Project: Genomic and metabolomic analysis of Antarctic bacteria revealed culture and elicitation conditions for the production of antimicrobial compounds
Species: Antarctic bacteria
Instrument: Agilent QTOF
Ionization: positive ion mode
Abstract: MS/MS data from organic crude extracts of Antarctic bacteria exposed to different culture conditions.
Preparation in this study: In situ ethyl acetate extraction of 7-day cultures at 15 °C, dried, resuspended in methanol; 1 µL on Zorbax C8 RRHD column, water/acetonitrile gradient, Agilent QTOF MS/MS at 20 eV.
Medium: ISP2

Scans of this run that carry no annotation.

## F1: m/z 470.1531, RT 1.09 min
Other peaks, up to 20%: 120.0435 / 147.9944 / 154.0903 / 158.9906 / 165.0159 / 178.9975 / 228.0064 / 234.1165 / 254.0411 | Main peaks, over 20%: 56.0496 / 85.0734 / 97.0701 / 137.0244 / 185.0212

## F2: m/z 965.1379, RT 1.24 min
Other peaks, up to 20%: 247.0092 / 290.0144 / 291.0245 / 292.0295 / 292.0690 / 326.9748 / 331.0581 / 382.0321 / 426.0395 / 465.0909 / 484.1048 / 493.9998 / 520.0266 / 537.0253 / 539.0333 | Main peaks, over 20%: 325.9719 / 332.0558 / 347.0779 / 348.0843 / 383.0351 / 483.1054 / 538.0319

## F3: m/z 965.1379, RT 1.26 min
Other peaks, up to 20%: 289.9176 / 290.9254 / 303.9535 / 326.8609 / 330.9468 / 381.8970 / 383.9026 / 426.9007 / 438.9257 / 449.9140 / 464.9316 / 483.9402 / 519.8454 / 536.8384 / 537.8502 | Main peaks, over 20%: 325.8618 / 331.9420 / 346.9599 / 347.9639 / 382.9039 / 425.8951 / 482.9406

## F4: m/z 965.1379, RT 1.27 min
Other peaks, up to 20%: 246.9252 / 289.9178 / 290.9313 / 303.9645 / 326.8633 / 331.9431 / 345.9641 / 381.8933 / 383.9029 / 464.9337 / 483.9399 / 519.8464 / 536.8468 / 538.8603 | Main peaks, over 20%: 325.8622 / 330.9446 / 346.9636 / 347.9665 / 382.9053 / 425.8977 / 482.9428 / 537.8526

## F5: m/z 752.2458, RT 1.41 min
Other peaks, up to 20%: 197.0715 / 247.0270 / 259.0628 / 332.1021 / 346.1141 / 348.0978 / 388.1307 | Main peaks, over 20%: 72.0566 / 82.0802 / 98.0777 / 114.1121 / 185.0694 / 211.0568 / 301.0839 / 313.0873 / 331.0987 / 342.1165 / 343.1174 / 345.1204 / 347.0955 / 360.1287 / 361.1314

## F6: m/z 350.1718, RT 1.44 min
Other peaks, up to 20%: 51.0088 / 65.0210 / 72.0282 / 82.0162 / 85.0044 / 91.0276 / 98.0352 / 98.0734 / 114.0604 / 156.9906 | Main peaks, over 20%: 53.0248 / 55.0040 / 55.0398 / 55.9984 / 56.0352 / 57.0187 / 58.0499 / 72.0620 / 81.0128 / 106.9867 / 109.0002 / 136.9880

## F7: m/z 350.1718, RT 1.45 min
Other peaks, up to 20%: 55.9985 / 57.0464 / 59.0504 / 60.0268 / 78.9960 / 91.0316 / 98.0702 / 114.0598 / 118.9765 / 120.0478 / 136.0016 / 180.0278 / 224.9865 | Main peaks, over 20%: 53.0240 / 55.0025 / 55.0384 / 56.0332 / 72.0601 / 81.0097 / 106.9844 / 108.9986 / 136.9839

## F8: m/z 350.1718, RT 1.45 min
Other peaks, up to 20%: 52.9861 / 56.0081 / 57.0187 / 59.0333 / 72.0241 / 82.0408 / 84.0220 / 84.0569 / 98.0714 / 128.0204 / 146.0440 / 337.2989 | Main peaks, over 20%: 53.0247 / 55.0029 / 55.0393 / 56.0345 / 58.0509 / 72.0612 / 81.0131 / 106.9845 / 108.9994 / 136.9881

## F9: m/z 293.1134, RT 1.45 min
Other peaks, up to 20%: 51.0075 / 65.0211 / 72.0605 / 78.0128 / 80.0272 / 82.0149 / 83.0146 / 86.0376 / 90.0083 / 90.9937 / 106.9837 / 108.9994 / 115.0272 / 116.0261 / 136.0007 | Main peaks, over 20%: 53.0246 / 55.0039 / 56.0351 / 57.0192 / 57.0422 / 58.0493 / 81.0128

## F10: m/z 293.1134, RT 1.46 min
Other peaks, up to 20%: 55.0399 / 56.0062 / 57.0408 / 58.0498 / 65.0194 / 72.0490 / 82.0143 / 82.0420 / 84.0214 / 86.0327 / 91.0285 / 106.9825 / 108.9971 / 117.0118 / 136.9892 / 152.0240 / 172.0312 | Main peaks, over 20%: 53.0246 / 55.0026 / 56.0348 / 57.0179 / 81.0109

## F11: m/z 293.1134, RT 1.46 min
Other peaks, up to 20%: 51.0069 / 52.0139 / 54.0277 / 55.0306 / 56.0332 / 57.0160 / 58.0500 / 67.0385 / 82.0133 / 92.0233 / 107.9884 / 110.9703 / 120.9945 / 136.9898 / 137.9901 / 183.9999 / 187.0376 | Main peaks, over 20%: 53.0239 / 55.0037 / 81.0110 / 106.9849 / 108.9987

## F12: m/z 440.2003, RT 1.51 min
Other peaks, up to 20%: 65.0193 / 71.0419 / 72.9799 / 77.0186 / 79.0339 / 89.0023 / 89.0126 / 89.9941 / 90.0197 / 105.0070 / 144.0415 / 154.0479 / 165.0240 / 178.0160 / 181.0142 / 190.0144 / 208.0226 / 209.0262 | Main peaks, over 20%: 55.0398 / 83.0631 / 87.9988 / 107.0201

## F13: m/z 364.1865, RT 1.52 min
Other peaks, up to 20%: 57.0217 / 57.0397 / 70.0581 / 78.0169 / 79.0006 / 84.0280 / 84.0617 / 95.0634 / 98.0778 / 109.0033 / 112.0867 / 118.0063 / 123.0417 | Main peaks, over 20%: 53.0281 / 55.0062 / 56.0371 / 58.0527 / 69.0542 / 81.0169 / 86.0770 / 106.9895 / 136.9930

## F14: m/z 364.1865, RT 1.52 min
Other peaks, up to 20%: 55.9965 / 57.0167 / 59.0315 / 59.0515 / 72.0222 / 82.0114 / 84.0571 / 85.0016 / 87.0763 / 106.9818 / 108.0523 / 109.0005 / 110.0002 / 136.0030 | Main peaks, over 20%: 53.0235 / 55.0035 / 56.0339 / 58.0493 / 69.0509 / 81.0117 / 86.0736 / 136.9864

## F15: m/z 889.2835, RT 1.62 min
Other peaks, up to 20%: 141.0984 / 194.0803 / 215.0784 / 277.0301 / 296.9921 / 302.0194 / 317.1242 / 321.0163 / 324.1090 / 342.1193 / 358.0415 / 360.0790 / 403.0631 / 442.1131 / 452.1378 / 459.1319 / 462.1278 / 618.2436 | Main peaks, over 20%: 316.1257 / 460.1259 / 461.1306 / 617.2497

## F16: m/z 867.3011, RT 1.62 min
Other peaks, up to 20%: 56.0592 / 137.0471 / 163.0486 / 176.1008 / 202.1050 / 218.1011 / 219.1324 / 245.1190 / 257.1171 / 277.1679 / 284.1687 / 294.1914 / 440.2344 | Main peaks, over 20%: 194.1152 / 255.0920 / 259.1360 / 281.0769 / 285.1567 / 302.1863 / 303.1691 / 438.2260 / 439.2321

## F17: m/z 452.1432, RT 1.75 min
Other peaks, up to 20%: 87.1013 / 159.9940 / 233.9966 / 272.1032 / 338.2181 | Main peaks, over 20%: 77.0351 / 79.0511 / 125.0025 / 140.0435 / 146.0574 / 150.0629 / 260.0331 / 286.0768

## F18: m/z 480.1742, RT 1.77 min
Main peaks, over 20%: 58.0649 / 62.0293 / 69.0332 / 84.0403 / 107.0146 / 134.9495 / 150.0501 / 169.0685 / 178.0643 / 188.9464 / 189.9629 / 190.9414 / 195.0677 / 199.9611 / 204.0832 / 215.9453 / 217.9871 / 244.9977 / 263.0268 / 263.1114 / 273.0988 / 292.0902

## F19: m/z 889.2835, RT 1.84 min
Other peaks, up to 20%: 159.0063 / 180.1101 / 215.0765 / 240.0427 / 272.0965 / 308.0906 / 317.1286 / 342.1208 / 360.0656 / 377.0905 / 386.0404 / 387.0799 / 403.0612 / 442.1169 / 443.1166 / 459.1434 / 461.1295 / 462.1295 / 517.2041 / 617.2451 | Main peaks, over 20%: 316.1269 / 460.1302

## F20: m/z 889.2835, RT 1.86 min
Other peaks, up to 20%: 81.0664 / 159.0058 / 163.0819 / 215.0786 / 216.0770 / 233.0926 / 272.0969 / 317.1294 / 341.1220 / 378.0649 / 385.0873 / 403.1030 / 416.1028 / 418.0881 / 442.1183 / 459.1281 / 462.1318 / 617.2427 / 618.2595 | Main peaks, over 20%: 316.1246 / 460.1260 / 461.1302

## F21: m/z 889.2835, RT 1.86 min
Other peaks, up to 20%: 180.1114 / 215.0775 / 228.0409 / 303.1073 / 324.1064 / 341.0748 / 343.0533 / 377.0905 / 378.0600 / 386.0468 / 399.0936 / 403.0589 / 442.1098 / 452.1373 / 462.1390 / 489.1369 / 617.2417 / 618.2601 | Main peaks, over 20%: 316.1268 / 317.1266 / 460.1287 / 461.1294

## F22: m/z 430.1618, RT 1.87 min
Other peaks, up to 20%: 53.0319 / 54.0378 / 55.0110 / 56.0054 / 56.0426 / 57.0269 / 70.0578 / 80.0394 / 84.0347 / 106.9990 / 109.0157 / 110.0163 / 115.0413 / 138.0074 / 139.0092 / 164.0558 / 204.0374 / 327.8985 | Main peaks, over 20%: 58.0587 / 81.0240 / 137.0069

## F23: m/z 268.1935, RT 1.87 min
Other peaks, up to 20%: 51.0226 / 65.0380 / 81.0516 / 106.0648 / 117.0553 / 128.0619 / 130.0647 / 139.0537 / 141.0611 / 166.0624 / 169.0825 / 183.0903 | Main peaks, over 20%: 66.0459 / 77.0382 / 80.0498 / 91.0521 / 107.0607 / 118.0636 / 119.0672 / 140.0491 / 167.0711 / 168.0780

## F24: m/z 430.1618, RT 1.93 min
Other peaks, up to 20%: 53.0325 / 55.0123 / 56.0051 / 57.0272 / 58.0223 / 75.0838 / 84.0343 / 86.0498 / 91.0432 / 107.0002 / 108.0022 / 110.0208 / 131.0550 / 138.0112 / 140.0982 / 174.1093 / 192.0434 | Main peaks, over 20%: 56.0433 / 58.0598 / 81.0244 / 109.0147 / 137.0079

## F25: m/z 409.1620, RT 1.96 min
Other peaks, up to 20%: 106.0637 / 107.0407 / 238.0004 / 253.0766 / 255.0634 | Main peaks, over 20%: 59.0416 / 67.0454 / 81.0569 / 84.0351 / 93.0595 / 95.0720 / 121.0719 / 182.9649 / 222.0413 / 281.0716 / 311.0954

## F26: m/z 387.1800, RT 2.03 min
Other peaks, up to 20%: 51.0172 / 56.0419 / 58.0577 / 70.0581 / 78.0344 / 91.0426 / 104.0460 / 105.0944 / 106.0606 / 120.0416 | Main peaks, over 20%: 77.0298 / 79.0454 / 103.0420 / 105.0585

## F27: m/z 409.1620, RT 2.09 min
Other peaks, up to 20%: 67.0464 / 77.0288 / 85.0129 / 97.0542 / 105.0539 / 111.0665 / 127.0620 / 148.0013 / 158.0724 / 204.0601 / 333.0833 | Main peaks, over 20%: 55.0475 / 56.0441 / 84.0348

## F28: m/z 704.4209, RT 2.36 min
Main peaks, over 20%: 69.0330 / 110.0196 / 128.0286 / 129.0341 / 154.0825 / 195.0741 / 222.1112 / 241.1164 / 242.1156 / 280.0837 / 345.2119 / 346.2172 / 354.1231 / 358.1984 / 373.2068 / 391.2198 / 405.2308 / 416.2092 / 416.2451 / 432.2426 / 460.2323 / 478.2505

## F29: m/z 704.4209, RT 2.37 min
Other peaks, up to 20%: 324.1484 / 448.2444 / 510.2949 | Main peaks, over 20%: 69.0329 / 128.0307 / 211.0654 / 223.0986 / 235.0871 / 241.0379 / 241.0771 / 241.1136 / 287.1721 / 345.2134 / 346.2136 / 373.2067 / 386.1888 / 391.2166 / 392.2210 / 432.2450 / 433.2446 / 460.2280 / 478.2466

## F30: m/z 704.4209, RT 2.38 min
Main peaks, over 20%: 69.0333 / 79.0571 / 81.0311 / 87.0405 / 110.0221 / 128.0306 / 163.0775 / 195.0805 / 197.0526 / 208.0957 / 211.0646 / 215.0606 / 222.1189 / 223.1119 / 241.1154 / 304.2034 / 361.2068 / 391.2231 / 392.2248 / 404.2111 / 448.2355 / 478.2420

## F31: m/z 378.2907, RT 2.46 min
Other peaks, up to 20%: 53.0398 / 56.0482 / 77.0380 / 80.0478 / 92.0478 / 115.0537 / 118.0521 / 119.0564 / 157.0683 / 166.0613 / 169.0852 / 183.0929 / 185.1052 / 195.0917 / 210.1006 / 211.1192 | Main peaks, over 20%: 55.0539 / 93.0576 / 107.0599 / 167.0725 / 168.0785 / 184.0979

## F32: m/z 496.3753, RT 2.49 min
Other peaks, up to 20%: 53.0475 / 56.0591 / 57.0800 / 58.0739 / 70.0774 / 71.0584 / 71.0972 / 74.0703 / 83.0997 / 93.0871 / 95.1046 / 97.0850 / 97.1181 / 98.1115 / 112.1298 / 121.1228 / 154.1809 / 182.1905 | Main peaks, over 20%: 55.0274 / 55.0636 / 69.0818 / 86.1119

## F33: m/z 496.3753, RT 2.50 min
Other peaks, up to 20%: 56.0586 / 57.0796 / 58.0761 / 67.0638 / 70.0774 / 81.0834 / 83.0630 / 83.1010 / 86.0770 / 87.1111 / 90.0691 / 93.0851 / 95.1031 / 97.0801 / 111.1325 / 135.1406 / 148.0427 / 163.1767 | Main peaks, over 20%: 55.0277 / 55.0639 / 69.0818 / 86.1117

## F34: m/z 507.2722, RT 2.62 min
Other peaks, up to 20%: 158.0928 / 160.0227 / 168.0668 / 198.1220 / 219.1013 / 222.1261 / 275.1627 / 356.2159 / 381.8362 / 389.0708 | Main peaks, over 20%: 55.0527 / 57.0679 / 85.0239 / 91.0532 / 132.0795 / 174.1266 / 200.1264 / 291.1809 / 365.1805

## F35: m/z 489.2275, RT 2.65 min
Other peaks, up to 20%: 55.0534 / 70.0746 / 77.0381 / 78.0435 / 81.0348 / 91.0535 / 93.0684 / 103.0535 / 106.0726 / 119.0477 | Main peaks, over 20%: 79.0532 / 105.0696
